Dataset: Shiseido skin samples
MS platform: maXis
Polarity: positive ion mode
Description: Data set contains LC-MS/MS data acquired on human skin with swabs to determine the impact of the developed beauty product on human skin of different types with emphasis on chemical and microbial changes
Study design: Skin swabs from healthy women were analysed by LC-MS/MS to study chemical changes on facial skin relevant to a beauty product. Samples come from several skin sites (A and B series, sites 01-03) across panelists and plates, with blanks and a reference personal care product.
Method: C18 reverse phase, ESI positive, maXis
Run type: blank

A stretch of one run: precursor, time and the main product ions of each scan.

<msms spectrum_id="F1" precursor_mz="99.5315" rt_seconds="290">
<mzs>88.0245 97.0277 79.0165 82.0131 87.0040</mzs>
<intensities>100 59 25 6 3</intensities>
</msms>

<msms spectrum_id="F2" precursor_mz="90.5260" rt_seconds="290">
<mzs>88.0234 79.0185 88.5246 88.5470 88.2713</mzs>
<intensities>100 62 23 5 3</intensities>
</msms>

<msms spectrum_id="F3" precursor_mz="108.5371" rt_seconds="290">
<mzs>96.0086 89.9630 87.0057 89.0411</mzs>
<intensities>100 67 51 14</intensities>
</msms>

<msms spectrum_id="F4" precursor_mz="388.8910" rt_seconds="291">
<mzs>388.8887 370.8868 296.8465 354.8727 332.8655 323.8470 368.8715 334.8480 331.1520 302.8818 318.8684 372.9047 366.6715 125.0985</mzs>
<intensities>100 70 39 33 31 29 27 27 26 25 24 24 23 22</intensities>
</msms>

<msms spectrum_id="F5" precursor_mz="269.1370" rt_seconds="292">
<mzs>269.1369 260.1554 252.9600 221.9216 267.2132 209.1118 230.9314 260.9153 186.7991 198.9296 250.9364 235.9643 184.0357 198.0493</mzs>
<intensities>100 21 20 19 18 18 17 16 15 14 13 12 12 11</intensities>
</msms>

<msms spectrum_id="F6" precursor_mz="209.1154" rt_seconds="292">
<mzs>209.1140 201.1027 169.9350 200.9422 191.0828 135.1158 194.9054 131.0872 163.0266 170.9666 102.9668 181.0842 189.9688</mzs>
<intensities>100 25 25 22 21 16 15 15 14 14 11 10 10</intensities>
</msms>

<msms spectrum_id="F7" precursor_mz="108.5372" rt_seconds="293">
<mzs>99.5298 90.5258 87.0048 98.5114 88.0243 88.5245 106.5399 95.2456 100.1847</mzs>
<intensities>100 92 67 65 59 42 39 38 10</intensities>
</msms>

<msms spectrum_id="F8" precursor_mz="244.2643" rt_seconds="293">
<mzs>244.2640 234.1133 230.9304 224.1102 194.1151 194.9166 234.0909 209.1111 201.9176 175.0269 206.9216 217.0374 224.9362 211.1619</mzs>
<intensities>100 5 5 5 4 4 4 4 3 3 3 3 2 1</intensities>
</msms>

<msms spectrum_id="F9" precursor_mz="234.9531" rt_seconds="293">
<mzs>234.9518 198.9272 196.9436 202.9560 193.0481 225.1345 143.0513 157.9237 174.9330 209.9498 144.9830 157.1030 221.0673 147.1158</mzs>
<intensities>100 20 18 18 17 15 13 13 13 12 11 11 11 11</intensities>
</msms>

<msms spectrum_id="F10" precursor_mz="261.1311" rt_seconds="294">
<mzs>261.1292 202.1133 161.1366 205.0355 193.9432 204.9391 141.0224 203.9486 209.1193 222.0439 83.0824 245.0673 241.0403 227.0562</mzs>
<intensities>100 31 12 11 11 10 9 9 9 9 8 8 8 8</intensities>
</msms>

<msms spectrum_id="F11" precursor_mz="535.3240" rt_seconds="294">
<mzs>533.2944 428.8448 508.2836 393.2265 371.8466 262.9176 507.9625 428.8034 273.9316 528.3069 329.1152 416.2169 291.1269 438.3399</mzs>
<intensities>100 58 56 49 47 43 43 42 41 41 41 40 40 39</intensities>
</msms>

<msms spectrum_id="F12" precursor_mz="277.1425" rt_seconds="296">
<mzs>277.1418 266.9493 193.0858 248.9408 269.9184 239.0244 245.1170 249.9403 255.1079 261.0593 261.1964 259.1228 275.1099 189.1098</mzs>
<intensities>100 13 6 6 4 4 4 4 4 4 4 3 3 3</intensities>
</msms>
